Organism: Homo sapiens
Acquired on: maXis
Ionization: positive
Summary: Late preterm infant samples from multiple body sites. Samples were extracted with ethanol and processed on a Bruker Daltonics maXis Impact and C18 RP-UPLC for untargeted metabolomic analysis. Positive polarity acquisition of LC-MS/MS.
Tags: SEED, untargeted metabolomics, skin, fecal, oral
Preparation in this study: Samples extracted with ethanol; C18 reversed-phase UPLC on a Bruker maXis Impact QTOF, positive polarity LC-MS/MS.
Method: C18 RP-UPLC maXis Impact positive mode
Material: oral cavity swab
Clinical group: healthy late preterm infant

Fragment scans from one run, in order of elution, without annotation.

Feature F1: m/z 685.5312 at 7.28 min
5-20%: 71.0898,99.1203,117.0943,131.0744,221.1453,355.2920,636.4256,651.3983,682.4227,683.4359. 20-50%: 85.1048. >50%: 89.0630,133.0907,177.1185.

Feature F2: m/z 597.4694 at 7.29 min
<5%: 117.0946,362.2392. 5-20%: 71.0882,85.1028,99.1189,134.0918,178.1197,221.1444,415.2607,595.3526,595.3948. >50%: 89.0624,133.0889,177.1164.

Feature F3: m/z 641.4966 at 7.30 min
<5%: 87.0464,627.4813. 5-20%: 71.0878,85.1042,113.1338,117.0935,127.1510,134.0910,221.1438,459.2881,639.4221. 20-50%: 177.1167. >50%: 89.0623,133.0890.

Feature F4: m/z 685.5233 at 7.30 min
<5%: 682.4157. 5-20%: 85.1034,113.1349,117.0937,134.0927,183.2158,221.1458,355.2934,362.2391,683.4407,685.5268. 20-50%: 89.0622. >50%: 133.0887,177.1163.

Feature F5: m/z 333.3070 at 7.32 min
<5%: 145.1060,207.0603,251.0777. 5-20%: 71.0878,85.1025,89.0619,133.0904,150.0665,151.0986,163.0310. 20-50%: 105.0354. >50%: 149.0635.

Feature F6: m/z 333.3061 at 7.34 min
<5%: 215.0216,251.0871. 5-20%: 71.0884,85.1031,133.0895,150.0657,151.1013,197.0152,327.1889. 20-50%: 89.0625,105.0362. >50%: 149.0624.

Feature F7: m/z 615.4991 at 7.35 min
5-20%: 85.1036,113.1360,127.1513,183.2142,221.1422,271.2692,315.2951,415.2621,598.4711,615.4974. 20-50%: 177.1160,597.4688. >50%: 89.0619,133.0887.

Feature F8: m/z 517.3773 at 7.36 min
<5%: 89.0610,133.0898,177.1168,515.3641. >50%: 517.3807.

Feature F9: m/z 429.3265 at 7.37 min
<5%: 89.0613,133.0897,177.1158,207.0585,233.0750,251.0833,274.1852,277.1005,321.1283,406.2641. >50%: 429.3271.

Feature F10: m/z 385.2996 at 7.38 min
<5%: 161.0710,189.0518,205.0969,207.0573,225.0677,230.1582,233.0753,251.0843,277.1010,321.1289,362.2411,362.7437,365.1547. >50%: 385.2999.

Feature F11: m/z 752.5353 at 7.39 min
20-50%: 752.5356. >50%: 751.5323.

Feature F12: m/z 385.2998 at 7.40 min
<5%: 163.0323,181.0423,183.0807,227.1093,230.1570,233.0748,274.1886,321.1271,365.1517. 5-20%: 207.0574,251.0852,277.1022,362.2389. >50%: 385.2999.

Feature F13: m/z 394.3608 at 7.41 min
5-20%: 85.1054,107.0722,147.0412,157.1046,177.1148,179.0014,196.1305,230.1606,371.1987. 20-50%: 71.0883,151.0981. >50%: 89.0620,133.0891,195.1282.

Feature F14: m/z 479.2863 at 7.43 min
5-20%: 89.0614,133.0884,177.1156,191.0142,193.0656,200.9977,220.0124,237.0206,275.0728,283.1804,293.0841,349.1481. 20-50%: 137.0024. >50%: 219.0100.

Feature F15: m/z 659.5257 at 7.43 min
5-20%: 85.1037,113.1351,183.2149,221.1425,271.2679,315.2967,459.2878,642.5001,659.5215. 20-50%: 89.0620,177.1159,355.2879,641.4949. >50%: 133.0889.

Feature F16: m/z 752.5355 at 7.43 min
20-50%: 752.5353. >50%: 751.5316.

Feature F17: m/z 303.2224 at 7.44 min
<5%: 90.0276,99.0118,117.0231,128.9928,149.0547,155.0721,161.0719,167.0604,168.9976,201.1484,249.0506. 5-20%: 145.0880. 20-50%: 71.0147. >50%: 89.0255.

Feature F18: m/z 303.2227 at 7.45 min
<5%: 90.0304,121.1045,128.9868,146.0902,155.0752,161.0673,205.0210,233.0751,249.0430. 5-20%: 71.0159,99.0112. 20-50%: 145.0901. >50%: 89.0256.

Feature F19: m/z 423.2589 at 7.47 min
<5%: 106.9914,154.0013,163.9861,171.0091,181.9969,182.9978,237.0572,255.0674,311.1316. 5-20%: 134.9871,199.0042. 20-50%: 152.9980,162.9825. >50%: 180.9934.

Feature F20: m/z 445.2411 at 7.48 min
<5%: 177.0324,277.0510,287.1079,316.1066,343.1713,371.1665,390.1811. 5-20%: 179.0715,259.0393,315.1031,333.1137,389.1773. 20-50%: 445.2412. >50%: 443.3430.

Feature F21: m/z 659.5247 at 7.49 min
5-20%: 85.1036,117.0937,134.0926,183.2144,221.1430,271.2673,450.2934,459.2908,642.5016,659.5250. 20-50%: 89.0621,177.1156,641.4960. >50%: 133.0885.

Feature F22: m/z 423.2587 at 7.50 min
<5%: 89.0618,106.9916,154.0014,163.9858,171.0084,181.9967,237.0570,255.0681,311.1320. 5-20%: 134.9868,199.0042. 20-50%: 162.9825. >50%: 152.9979,180.9933.

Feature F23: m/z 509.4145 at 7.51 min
5-20%: 71.0895,127.1505,134.0909,183.2149,283.1842,296.7015,327.2102,475.2771,507.3231. 20-50%: 85.1030,177.1164,296.1998. >50%: 89.0622,133.0891.

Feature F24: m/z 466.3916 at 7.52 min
5-20%: 71.0878,90.0646,117.0937,134.0919,180.9939,195.1279,239.1541,252.1717,283.1800,431.2593. 20-50%: 85.1035,177.1163. >50%: 89.0618,133.0887.

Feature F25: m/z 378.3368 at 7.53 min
<5%: 159.1167,183.2167,191.0830. 5-20%: 71.0879,85.1031,90.0652,107.0728,134.0895,151.0979,177.1182,196.1310. 20-50%: 195.1273. >50%: 89.0620,133.0881.

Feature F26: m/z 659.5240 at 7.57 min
5-20%: 85.1037,117.0936,183.2144,221.1420,227.2425,271.2663,315.2946,459.2875,641.4943,642.4985,659.5242. 20-50%: 89.0617. >50%: 133.0886,177.1158.

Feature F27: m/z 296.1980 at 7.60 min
5-20%: 139.0565,189.0462,225.0699,274.1812. 20-50%: 161.0673,163.0322,181.0396,183.0822,205.0948,233.0737,277.1006. >50%: 207.0570,251.0842,296.1978.

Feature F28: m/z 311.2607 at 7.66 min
<5%: 95.0509,137.1354. 20-50%: 311.2616. >50%: 105.0354,149.0619.

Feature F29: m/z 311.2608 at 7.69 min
<5%: 69.0723,97.0729,121.1026,153.1299,293.2588,309.2056. 5-20%: 95.0865,135.1192,215.0231,237.1897. 20-50%: 105.0349,311.2602. >50%: 149.0625.

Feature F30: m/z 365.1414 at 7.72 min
<5%: 163.0776,243.1001. 5-20%: 105.0354,197.0140,219.0983,237.1048. >50%: 365.1408.

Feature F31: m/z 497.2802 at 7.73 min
<5%: 261.1121,283.1842,443.3451,494.3474,495.3147. 5-20%: 89.0621,133.0886,177.1159,395.2123,441.2133,494.5747,495.3640,495.5750. >50%: 497.2810.

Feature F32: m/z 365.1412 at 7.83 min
5-20%: 243.1016. >50%: 365.1417.

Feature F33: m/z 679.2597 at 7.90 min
<5%: 367.1443. 5-20%: 338.1140. 20-50%: 337.1091,366.1446. >50%: 365.1409,677.4894.

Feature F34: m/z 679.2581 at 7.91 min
<5%: 243.1013,339.1132,367.1489,677.3641. 5-20%: 338.1113. 20-50%: 337.1095,366.1442. >50%: 365.1411,677.4885.

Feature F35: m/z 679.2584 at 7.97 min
<5%: 133.0887,243.1030,333.2857,339.1125,367.1465. 5-20%: 338.1141,677.4843. 20-50%: 366.1445. >50%: 337.1093,365.1403.

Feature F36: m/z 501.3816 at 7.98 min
<5%: 81.0691,93.0735,136.0538,149.0979,179.1099,209.1186,261.1140,315.1834,411.3694,483.3510,499.3043,499.3600. >50%: 501.3821.

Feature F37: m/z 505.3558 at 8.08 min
<5%: 101.0616,105.0337,149.0620,265.1411,337.1635,502.3207. 20-50%: 503.3865. >50%: 502.3850,505.3549.

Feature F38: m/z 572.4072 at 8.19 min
5-20%: 175.1366,313.2063,331.2140,338.1049,389.2572,447.2983,505.3391,563.3802,570.4086. 20-50%: 117.0927,261.1122,365.1372,569.4035. >50%: 337.1074.

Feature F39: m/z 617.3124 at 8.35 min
5-20%: 179.0708,259.0362,269.1385,317.1731,331.0936,389.1764,477.9940,543.2368,558.0217,561.2509,615.4393. 20-50%: 315.0996,540.0108. >50%: 617.3112.

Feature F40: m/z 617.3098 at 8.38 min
5-20%: 179.0695,259.0376,317.1731,389.1720,477.9906,543.2363,558.0217,561.2462,613.9257,615.4198. 20-50%: 269.1382,315.0983,540.0099. >50%: 617.3112.

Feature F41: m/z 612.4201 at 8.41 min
<5%: 117.0925,269.1377,331.2128,337.1066,365.1419,389.1718,389.2571,609.3337,609.4036,610.3911. 5-20%: 180.9897,315.0993,317.1744. >50%: 612.4196.

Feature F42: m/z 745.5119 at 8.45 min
<5%: 184.0746,309.2793,310.2850,311.2880,337.1051,365.1392,603.5410,742.4589,743.4096,743.4886. >50%: 745.5124.

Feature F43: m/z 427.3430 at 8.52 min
<5%: 121.1045,185.1107,411.3683,425.3561. 5-20%: 147.1182,424.4897,425.5013. >50%: 427.3445.

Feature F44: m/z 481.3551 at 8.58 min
<5%: 125.0956,479.3415. >50%: 481.3544.

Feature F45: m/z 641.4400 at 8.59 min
<5%: 117.0913,157.1073,186.1267,297.2772,305.1568,326.2085,337.1069,389.2598,447.2962,505.3399,621.4344,639.4489. 5-20%: 325.2017. >50%: 641.4410.

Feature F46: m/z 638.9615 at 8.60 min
20-50%: 117.0920,157.1202,233.1774,297.2785,331.2101,389.2550,447.2921,563.3850,635.4540,636.4377,637.4465. >50%: 175.1348,325.2029,337.1080.

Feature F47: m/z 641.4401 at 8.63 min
<5%: 117.0917,149.0593,157.1049,157.1231,175.1364,233.1814,389.2571,447.2921,505.3365,506.3389,621.4238. 5-20%: 325.2023,337.1085. >50%: 641.4400.

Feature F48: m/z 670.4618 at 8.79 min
<5%: 117.0917,175.1346,186.1285,233.1766,337.1093,365.1412,389.2474,447.2944,505.3325,563.3831,667.4504,667.5115,668.5263. >50%: 670.4611.

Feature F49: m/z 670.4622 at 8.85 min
<5%: 117.0916,157.1032,175.1354,186.1277,233.1770,313.2003,365.1451,389.2534,407.2119,447.2905,505.3422,563.3834,621.4233. >50%: 670.4630.

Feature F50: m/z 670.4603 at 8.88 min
<5%: 115.0763,117.0904,233.0268,313.2004,337.1078,389.2467,447.3013,459.3271,505.3421,617.3133,667.4528,667.5198. 5-20%: 407.2069. >50%: 670.4592.

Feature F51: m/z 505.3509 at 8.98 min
<5%: 502.3481,503.3410. >50%: 505.3509.

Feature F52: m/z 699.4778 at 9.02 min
<5%: 117.0917,157.1037,157.1224,175.1325,184.0729,233.1754,331.2118,389.2537,447.2917,505.3394,563.3792,621.4175,679.4616. >50%: 699.4777.

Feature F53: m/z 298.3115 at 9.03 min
<5%: 85.1002. >50%: 298.3110.

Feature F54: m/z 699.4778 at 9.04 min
<5%: 117.0897,157.1060,175.1337,184.0739,233.1786,331.2102,389.2495,447.2943,505.3382,563.3809,621.4173,679.4564,697.4654. >50%: 699.4795.

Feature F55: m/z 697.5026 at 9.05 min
20-50%: 115.0770,157.1038,233.1774,564.3776,679.4639,695.4697. >50%: 117.0909,175.1338,389.2513,447.2930,505.3401,563.3826,621.4186,694.4566.

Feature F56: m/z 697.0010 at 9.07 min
20-50%: 115.0761,157.1242,186.1252,233.1724,561.3611,621.4252,679.4597,694.4670. >50%: 117.0922,389.2527,447.2953,505.3354,563.3730,693.4547.

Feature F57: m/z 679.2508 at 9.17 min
<5%: 243.0982,339.1079,367.1424,677.4529. 5-20%: 338.1092. 20-50%: 366.1402. >50%: 337.1052,365.1365.

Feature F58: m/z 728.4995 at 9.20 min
<5%: 117.0920,175.1337,186.1247,389.2516,447.2926,505.3338,563.3828,621.4164,724.9669. 5-20%: 725.4955,725.8332,726.1710,726.4997. >50%: 728.4995.

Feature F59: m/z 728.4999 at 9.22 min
<5%: 117.0914,175.1338,233.1768,389.2494,505.3361,563.3730,621.4205,679.4597,726.5043. 5-20%: 447.2933,725.4984,725.8339,726.1674. >50%: 728.4991.

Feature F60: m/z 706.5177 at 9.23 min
<5%: 166.1290. 5-20%: 87.0452,99.0815,108.0865,115.0757,137.1069,157.1224,184.0739,233.1752,366.1395,703.4562. 20-50%: 117.0912,175.1332. >50%: 365.1366.

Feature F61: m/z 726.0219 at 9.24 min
20-50%: 186.1243,233.1746,313.1993,724.4713. >50%: 117.0903,157.1043,175.1343,389.2499,447.2932,505.3350,563.3775,621.4171,679.4562,723.3913.

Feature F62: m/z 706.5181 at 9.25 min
5-20%: 87.0457,99.0816,115.0760,137.1079,157.1231,184.0736,233.1752,337.1051,366.1393,703.4648. 20-50%: 108.0864,117.0914,175.1336. >50%: 365.1359.

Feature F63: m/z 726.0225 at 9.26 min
20-50%: 186.1236,331.2085,438.2879,723.3913. >50%: 117.0910,157.1048,175.1341,337.1049,389.2520,447.2918,505.3344,563.3735,621.4238,679.4623.

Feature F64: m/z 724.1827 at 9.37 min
>50%: 117.0902,175.1329,233.1730,389.2552,409.2671,438.2905,447.2929,467.3053,496.3308,505.3335,525.3531,563.3762,621.4210,679.4592.

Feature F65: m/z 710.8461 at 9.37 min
5-20%: 87.0444,108.0864,115.0753,117.0909,157.1231,166.1287,233.1762,337.1062,505.3329,563.3761,621.4163. 20-50%: 175.1335,366.1401. >50%: 365.1357.

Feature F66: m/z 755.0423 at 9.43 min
20-50%: 157.1047,186.1253,233.1755,331.2089,737.5015. >50%: 117.0917,175.1339,184.0746,389.2528,447.2931,505.3336,563.3749,621.4196,679.4585.

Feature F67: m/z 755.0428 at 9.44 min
20-50%: 115.0756,184.0744,186.1237,233.1765,313.1991,737.4997. >50%: 117.0917,175.1329,389.2512,447.2931,505.3345,563.3745,621.4179,679.4614.

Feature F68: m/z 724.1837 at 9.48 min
>50%: 117.0920,186.1251,389.2505,409.2685,438.2894,447.2921,467.3133,496.3277,505.3342,563.3743,621.4138,679.4628,720.9864,721.4873.

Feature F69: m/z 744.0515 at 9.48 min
20-50%: 157.1047,233.1761,387.2382,679.4600,737.5064. >50%: 115.0760,117.0911,175.1336,184.0731,389.2514,447.2958,505.3352,563.3808,621.4203.

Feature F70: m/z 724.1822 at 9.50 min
>50%: 117.0915,389.2456,409.2696,438.2887,447.2928,467.3102,496.3348,505.3368,525.3506,563.3781,621.4175,679.4608,720.4922,720.9855.

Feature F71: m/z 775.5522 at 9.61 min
20-50%: 115.0762,157.1221,186.1244,233.1740,331.2096,621.4199,737.5077. >50%: 117.0914,175.1337,389.2498,447.2935,505.3354,563.3774,679.4602.

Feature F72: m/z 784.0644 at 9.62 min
5-20%: 157.1210,233.1756,313.1984,737.5033. 20-50%: 117.0914,175.1333,186.1239,389.2522,447.2921,505.3352,563.3799,621.4186,679.4568. >50%: 184.0740.

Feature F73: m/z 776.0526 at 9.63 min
20-50%: 115.0759,157.1225,186.1246,233.1752,331.2115,679.4571,737.5012. >50%: 117.0915,175.1330,389.2505,447.2942,505.3347,563.3768,621.4197.

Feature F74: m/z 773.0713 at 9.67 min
20-50%: 115.0753,157.1047,157.1231,186.1245,233.1756,679.4581,737.5010. >50%: 117.0910,175.1333,389.2514,447.2924,505.3351,563.3774,621.4198.

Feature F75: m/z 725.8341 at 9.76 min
5-20%: 117.0913,175.1337,186.1250,389.2522,409.2684,438.2887,447.2920,467.3116,467.8091,496.3300,505.3306,563.3782,679.4606. >50%: 725.8337.

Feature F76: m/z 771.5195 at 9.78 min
<5%: 87.0449,117.0911,157.1235,175.1332,200.1211,203.1294,389.2509,447.2939,563.3815,621.4120,749.0210. 5-20%: 184.0747,337.1064. >50%: 771.5182.

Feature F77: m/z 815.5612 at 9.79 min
<5%: 175.1329,184.0745,186.1256,233.1749,389.2520,505.3349,679.4572,737.5018,795.5442. 5-20%: 117.0924,447.2933,563.3776,621.4167. >50%: 815.5634.

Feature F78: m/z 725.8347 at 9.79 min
5-20%: 117.0913,380.2441,389.2506,409.2687,438.2888,447.2990,467.3097,496.3299,505.3359,525.3477,563.3775,621.4113,679.4557. >50%: 725.8333.

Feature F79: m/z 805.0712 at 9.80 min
20-50%: 175.1336,233.1754,389.2502,447.2921,505.3372,563.3766,621.4217,679.4617,737.5004,795.5470. >50%: 117.0914,802.8900,803.2240,803.5575.

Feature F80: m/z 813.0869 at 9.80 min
20-50%: 157.1233,186.1236,233.1756,795.5434. >50%: 117.0914,175.1333,184.0738,389.2502,447.2941,505.3343,563.3746,621.4146,679.4644,737.5011.

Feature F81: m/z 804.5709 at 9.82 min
20-50%: 157.1040,157.1228,233.1747,621.4193,679.4626,737.5032,795.5455. >50%: 117.0913,175.1331,389.2531,447.2928,505.3352,563.3759,802.8882.

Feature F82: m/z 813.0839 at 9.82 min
20-50%: 157.1039,157.1213,795.5433. >50%: 117.0918,175.1341,186.1241,233.1755,389.2528,447.2932,505.3358,563.3766,621.4172,679.4594,737.4980.

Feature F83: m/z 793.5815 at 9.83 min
5-20%: 166.1295,176.1371,184.0745,291.2182,496.3310. 20-50%: 87.0450,99.0813,115.0755,137.1067,157.1229,233.1749. >50%: 108.0864,117.0914,175.1329.

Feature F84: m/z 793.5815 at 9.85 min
5-20%: 166.1270,291.2205,309.2289,367.2723. 20-50%: 87.0449,99.0810,115.0761,137.1073,157.1225,184.0738,233.1749. >50%: 108.0863,117.0912,175.1334.

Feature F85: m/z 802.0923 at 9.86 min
20-50%: 115.0752,157.1220,186.1252,233.1749,737.5037,795.5450. >50%: 117.0913,175.1336,389.2519,447.2935,505.3365,563.3762,621.4180,679.4600.

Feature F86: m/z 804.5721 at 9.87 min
20-50%: 115.0751,157.1221,186.1245,737.5029. >50%: 117.0916,175.1336,233.1761,389.2519,447.2926,505.3352,563.3773,621.4190,679.4586,802.8887.

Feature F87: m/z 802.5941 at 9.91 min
20-50%: 115.0758,117.0915,157.1224,175.1329,233.1747,389.2504,447.2925,505.3354,563.3801,621.4202,679.4594,737.4996. >50%: 800.5403,801.0429.

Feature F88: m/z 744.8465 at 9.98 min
5-20%: 184.0746,263.2552,337.1069,438.2878,447.2930,467.3128,496.3315,505.3338,525.3520,562.5145,679.4571. 20-50%: 544.5087. >50%: 262.2534,744.8464.

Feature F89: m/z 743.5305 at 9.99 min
5-20%: 117.0905,175.1319,233.1750,409.2651,447.2933,467.3129,496.3328,525.3486,562.5198,679.4599,737.5088. 20-50%: 263.2559,544.5087. >50%: 262.2528.

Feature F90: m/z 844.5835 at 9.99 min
<5%: 175.1333,233.1743,563.3777,737.5006,841.5786,841.9171. 5-20%: 117.0911,186.1242,389.2504,447.2931,505.3326,621.4167,679.4575. >50%: 844.5840.

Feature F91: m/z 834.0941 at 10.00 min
20-50%: 115.0755,157.1037,157.1235,389.2523,679.4583,795.5445. >50%: 117.0919,175.1326,233.1757,447.2926,505.3367,563.3804,621.4173,737.5027.
